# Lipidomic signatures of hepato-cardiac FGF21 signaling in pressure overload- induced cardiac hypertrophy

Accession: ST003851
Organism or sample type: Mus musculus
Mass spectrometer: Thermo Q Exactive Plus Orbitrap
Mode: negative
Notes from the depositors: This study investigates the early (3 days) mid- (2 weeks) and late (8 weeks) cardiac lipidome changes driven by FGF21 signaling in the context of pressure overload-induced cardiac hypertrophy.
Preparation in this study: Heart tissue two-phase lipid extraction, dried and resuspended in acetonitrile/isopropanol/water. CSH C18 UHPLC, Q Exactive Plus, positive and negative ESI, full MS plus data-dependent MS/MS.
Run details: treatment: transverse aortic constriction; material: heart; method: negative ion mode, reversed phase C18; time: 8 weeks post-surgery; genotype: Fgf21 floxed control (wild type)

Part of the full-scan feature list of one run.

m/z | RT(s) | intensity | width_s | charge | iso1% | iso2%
515.0518 | 1122 | 6.9e4 | 95 | - | - | -
245.0042 | 1122 | 6.8e4 | 15 | - | - | -
641.0450 | 1122 | 6.7e4 | 88 | - | - | -
655.0609 | 1122 | 6.6e4 | 12 | - | - | -
573.0570 | 1122 | 6.5e4 | 21 | - | - | -
351.2217 | 1122 | 5.9e4 | 16 | - | - | -
525.0192 | 1124 | 6.5e4 | 36 | - | - | -
297.1467 | 1124 | 2.9e5 | 66 | - | - | -
627.0293 | 1124 | 6.3e4 | 157 | - | - | -
603.0478 | 1124 | 6.3e4 | 41 | - | - | -
353.2161 | 1125 | 1.3e5 | 39 | - | - | -
1027.8674 | 1125 | 7.8e4 | 72 | - | - | -
284.9970 | 1125 | 6.8e4 | 12 | - | - | -
321.2110 | 1125 | 6.2e4 | 42 | - | - | -
746.6075 | 1126 | 2.4e5 | 66 | - | - | -
337.2063 | 1126 | 1.4e5 | 47 | - | - | -
208.8486 | 1126 | 1.2e5 | 20 | - | - | -
299.1491 | 1126 | 1.1e5 | 59 | - | - | -
659.3432 | 1126 | 8.2e4 | 40 | - | - | -
363.0297 | 1126 | 6.5e4 | 5 | - | - | -
673.0517 | 1126 | 6.4e4 | 28 | - | - | -
271.9967 | 1126 | 5.9e4 | 40 | - | - | -
327.1807 | 1126 | 2.5e5 | 81 | - | - | -
742.6326 | 1126 | 2.2e5 | 73 | - | - | -
176.8584 | 1126 | 1.8e5 | 12 | - | - | -
427.0215 | 1126 | 8.7e4 | 4 | - | - | -
1044.8578 | 1126 | 8.3e4 | 67 | - | - | -
367.2318 | 1126 | 7.4e4 | 68 | - | - | -
353.0049 | 1126 | 6.1e4 | 32 | - | - | -
1026.8011 | 1126 | 5.8e4 | 19 | - | - | -
307.1954 | 1127 | 6.8e4 | 80 | - | - | -
193.0974 | 1128 | 6.0e4 | 37 | - | - | -
207.0114 | 1128 | 2.2e5 | 51 | - | - | -
313.1759 | 1128 | 6.8e4 | 75 | - | - | -
295.1376 | 1128 | 6.2e4 | 38 | - | - | -
399.0268 | 1128 | 6.0e4 | 33 | - | - | -
763.6045 | 1129 | 3.6e5 | 80 | - | - | -
266.1515 | 1129 | 1.2e5 | 36 | - | - | -
425.2587 | 1129 | 6.2e4 | 38 | - | - | -
353.2010 | 1130 | 2.4e5 | 54 | - | - | -
381.2323 | 1130 | 1.2e5 | 42 | - | - | -
609.5581 | 1130 | 9.9e4 | 20 | - | - | -
181.0530 | 1130 | 9.8e4 | 47 | - | - | -
183.0088 | 1130 | 7.3e4 | 9 | - | - | -
279.1638 | 1130 | 2.9e5 | 90 | - | - | -
725.6424 | 1130 | 1.6e5 | 23 | 1 | 32 | -
1025.7978 | 1130 | 7.4e4 | 25 | - | - | -
275.1406 | 1130 | 7.1e4 | 30 | - | - | -
411.0947 | 1131 | 7.3e4 | 52 | - | - | -
493.0499 | 1131 | 6.6e4 | 20 | - | - | -
709.6476 | 1131 | 6.1e4 | 21 | - | - | -
729.6162 | 1132 | 3.2e5 | 20 | 1 | 49 | -
293.1798 | 1132 | 3.0e5 | 69 | - | - | -
326.1842 | 1132 | 1.4e5 | 71 | - | - | -
1045.8608 | 1132 | 7.7e4 | 32 | - | - | -
673.3586 | 1132 | 7.2e4 | 51 | - | - | -
473.2830 | 1132 | 7.0e4 | 38 | - | - | -
309.1747 | 1132 | 2.7e5 | 85 | - | - | -
747.6092 | 1132 | 1.4e5 | 61 | - | - | -
397.2270 | 1132 | 1.2e5 | 47 | - | - | -
242.1760 | 1132 | 7.0e4 | 49 | - | - | -
397.0310 | 1132 | 6.5e4 | 73 | - | - | -
581.0442 | 1132 | 6.5e4 | 140 | - | - | -
230.9881 | 1132 | 6.4e4 | 6 | - | - | -
557.0255 | 1132 | 6.1e4 | 56 | - | - | -
525.0559 | 1132 | 6.0e4 | 14 | - | - | -
328.1839 | 1132 | 5.9e4 | 41 | - | - | -
581.5270 | 1133 | 9.1e4 | 22 | 1 | 38 | -
309.1536 | 1134 | 7.5e4 | 27 | - | - | -
175.0866 | 1134 | 7.2e4 | 49 | - | - | -
1028.8697 | 1134 | 6.7e4 | 40 | - | - | -
273.0169 | 1135 | 9.3e4 | 159 | - | - | -
183.0081 | 1135 | 8.2e4 | 9 | - | - | -
212.9973 | 1136 | 8.8e4 | 8 | - | - | -
591.0478 | 1136 | 7.7e4 | 28 | - | - | -
577.0318 | 1136 | 7.7e4 | 23 | - | - | -
289.0119 | 1136 | 7.2e4 | 20 | - | - | -
559.0413 | 1136 | 6.7e4 | 95 | - | - | -
595.0229 | 1136 | 5.8e4 | 83 | - | - | -
495.0289 | 1137 | 8.7e4 | 10 | - | - | -
527.0350 | 1137 | 8.6e4 | 27 | - | - | -
445.0323 | 1137 | 8.2e4 | 35 | - | - | -
509.0443 | 1137 | 7.6e4 | 72 | - | - | -
459.0478 | 1137 | 6.8e4 | 34 | - | - | -
513.0192 | 1137 | 6.7e4 | 105 | - | - | -
245.0043 | 1137 | 6.7e4 | 14 | - | - | -
349.0136 | 1138 | 1.7e5 | 6 | - | - | -
210.8480 | 1138 | 1.7e5 | 4 | - | - | -
413.0263 | 1138 | 1.3e5 | 7 | - | - | -
241.0103 | 1138 | 1.3e5 | 13 | - | - | -
367.0042 | 1138 | 9.8e4 | 8 | - | - | -
212.9974 | 1138 | 9.6e4 | 10 | - | - | -
333.0187 | 1138 | 9.6e4 | 53 | - | - | -
395.0357 | 1138 | 9.2e4 | 11 | - | - | -
223.0194 | 1138 | 7.1e4 | 64 | - | - | -
541.0509 | 1138 | 6.9e4 | 40 | - | - | -
393.0204 | 1138 | 6.7e4 | 5 | - | - | -
481.0132 | 1138 | 6.6e4 | 11 | - | - | -
507.0287 | 1138 | 6.1e4 | 16 | - | - | -
187.9409 | 1139 | 3.8e5 | 6 | - | - | -
184.0970 | 1139 | 2.6e5 | 8 | - | - | -
317.0070 | 1139 | 1.7e5 | 5 | - | - | -
235.0032 | 1139 | 1.5e5 | 4 | - | - | -
272.1257 | 1139 | 1.4e5 | 7 | - | - | -
299.0164 | 1139 | 1.4e5 | 5 | - | - | -
247.1088 | 1139 | 1.4e5 | 16 | - | - | -
399.0106 | 1139 | 1.3e5 | 9 | - | - | -
252.9941 | 1139 | 1.3e5 | 6 | - | - | -
241.1192 | 1139 | 1.3e5 | 10 | - | - | -
381.0201 | 1139 | 1.2e5 | 7 | - | - | -
220.9874 | 1139 | 1.2e5 | 3 | - | - | -
331.0231 | 1139 | 1.1e5 | 6 | - | - | -
176.9971 | 1139 | 1.1e5 | 6 | - | - | -
200.1033 | 1139 | 1.1e5 | 10 | - | - | -
249.0192 | 1139 | 9.8e4 | 5 | - | - | -
209.0036 | 1139 | 9.8e4 | 18 | - | - | -
431.0165 | 1139 | 9.0e4 | 21 | - | - | -
334.9981 | 1139 | 8.6e4 | 7 | - | - | -
197.0023 | 1139 | 8.4e4 | 45 | - | - | -
301.0120 | 1139 | 8.4e4 | 32 | - | - | -
300.1569 | 1139 | 8.3e4 | 6 | - | - | -
154.9913 | 1139 | 8.1e4 | 56 | - | - | -
427.0415 | 1139 | 8.0e4 | 9 | - | - | -
477.0381 | 1139 | 7.9e4 | 12 | - | - | -
545.0258 | 1139 | 7.9e4 | 56 | - | - | -
230.1031 | 1139 | 7.9e4 | 18 | - | - | -
281.0257 | 1139 | 7.4e4 | 8 | - | - | -
164.9958 | 1139 | 7.4e4 | 17 | - | - | -
609.0386 | 1139 | 7.3e4 | 55 | - | - | -
153.0657 | 1139 | 7.1e4 | 16 | - | - | -
195.0066 | 1139 | 6.9e4 | 14 | - | - | -
166.0498 | 1139 | 6.8e4 | 24 | - | - | -
216.0872 | 1139 | 6.7e4 | 9 | - | - | -
239.0144 | 1139 | 6.6e4 | 32 | - | - | -
171.0065 | 1139 | 6.4e4 | 17 | - | - | -
313.0322 | 1139 | 6.4e4 | 6 | - | - | -
271.0214 | 1139 | 6.0e4 | 13 | - | - | -
377.0088 | 1139 | 5.9e4 | 3 | - | - | -
235.0197 | 1139 | 5.8e4 | 4 | - | - | -
409.0147 | 1139 | 5.8e4 | 5 | - | - | -
267.0100 | 1139 | 2.0e5 | 4 | - | - | -
285.0007 | 1139 | 1.9e5 | 4 | - | - | -
158.9106 | 1139 | 1.7e5 | 5 | - | - | -
190.0865 | 1139 | 1.5e5 | 10 | - | - | -
363.0296 | 1139 | 1.5e5 | 7 | - | - | -
286.1413 | 1139 | 1.4e5 | 8 | - | - | -
188.9808 | 1139 | 1.3e5 | 3 | - | - | -
212.1034 | 1139 | 1.3e5 | 91 | - | - | -
202.9966 | 1139 | 1.3e5 | 3 | - | - | -
229.1190 | 1139 | 1.1e5 | 12 | - | - | -
194.9879 | 1139 | 1.1e5 | 6 | - | - | -
404.1053 | 1139 | 9.9e4 | 3 | - | - | -
221.0241 | 1139 | 9.2e4 | 4 | - | - | -
215.1032 | 1139 | 8.8e4 | 6 | - | - | -
169.0071 | 1139 | 8.5e4 | 7 | - | - | -
207.0043 | 1139 | 7.7e4 | 181 | - | - | -
237.0913 | 1139 | 7.2e4 | 5 | - | - | -
217.0124 | 1139 | 7.0e4 | 3 | - | - | -
255.0262 | 1139 | 6.7e4 | 17 | - | - | -
230.9883 | 1139 | 6.3e4 | 10 | - | - | -
180.9908 | 1139 | 6.2e4 | 36 | - | - | -
443.0165 | 1139 | 6.1e4 | 8 | - | - | -
459.0115 | 1139 | 6.0e4 | 4 | - | - | -
174.9977 | 1139 | 5.9e4 | 17 | - | - | -
170.8322 | 1140 | 2.9e5 | 2 | - | - | -
197.8514 | 1140 | 2.7e5 | 3 | - | - | -
174.0761 | 1140 | 2.3e5 | 8 | - | - | -
195.8544 | 1140 | 1.7e5 | 3 | - | - | -
168.8352 | 1140 | 1.6e5 | 3 | - | - | -
160.9103 | 1140 | 1.5e5 | 3 | - | - | -
167.8765 | 1140 | 1.5e5 | 3 | - | - | -
213.1239 | 1140 | 1.5e5 | 8 | - | - | -
172.8292 | 1140 | 1.5e5 | 3 | - | - | -
206.9720 | 1140 | 1.2e5 | 5 | - | - | -
265.1198 | 1140 | 1.2e5 | 10 | - | - | -
223.1084 | 1140 | 1.0e5 | 10 | - | - | -
295.1780 | 1140 | 1.0e5 | 7 | - | - | -
201.0873 | 1140 | 9.9e4 | 8 | - | - | -
188.9972 | 1140 | 9.9e4 | 22 | - | - | -
231.0871 | 1140 | 6.8e4 | 10 | - | - | -
165.0659 | 1140 | 6.8e4 | 13 | - | - | -
173.0445 | 1140 | 6.6e4 | 10 | - | - | -
228.1350 | 1140 | 6.5e4 | 21 | - | - | -
201.1237 | 1140 | 6.1e4 | 7 | - | - | -
258.1097 | 1140 | 1.5e5 | 9 | - | - | -
206.1292 | 1140 | 1.2e5 | 10 | - | - | -
225.0877 | 1140 | 1.0e5 | 12 | - | - | -
169.0972 | 1140 | 9.7e4 | 10 | - | - | -
255.1352 | 1140 | 9.4e4 | 10 | - | - | -
172.0605 | 1140 | 8.6e4 | 9 | - | - | -
226.1193 | 1140 | 8.0e4 | 10 | - | - | -
294.1830 | 1140 | 7.4e4 | 6 | - | - | -
341.1097 | 1140 | 7.3e4 | 5 | - | - | -
230.1143 | 1140 | 6.7e4 | 8 | - | - | -
249.9782 | 1140 | 6.5e4 | 8 | - | - | -
170.0812 | 1140 | 6.5e4 | 6 | - | - | -
859.5889 | 1141 | 2.2e5 | 5 | - | - | -
227.1397 | 1141 | 1.6e5 | 9 | - | - | -
281.1623 | 1141 | 1.6e5 | 7 | - | - | -
199.1080 | 1141 | 1.5e5 | 6 | - | - | -
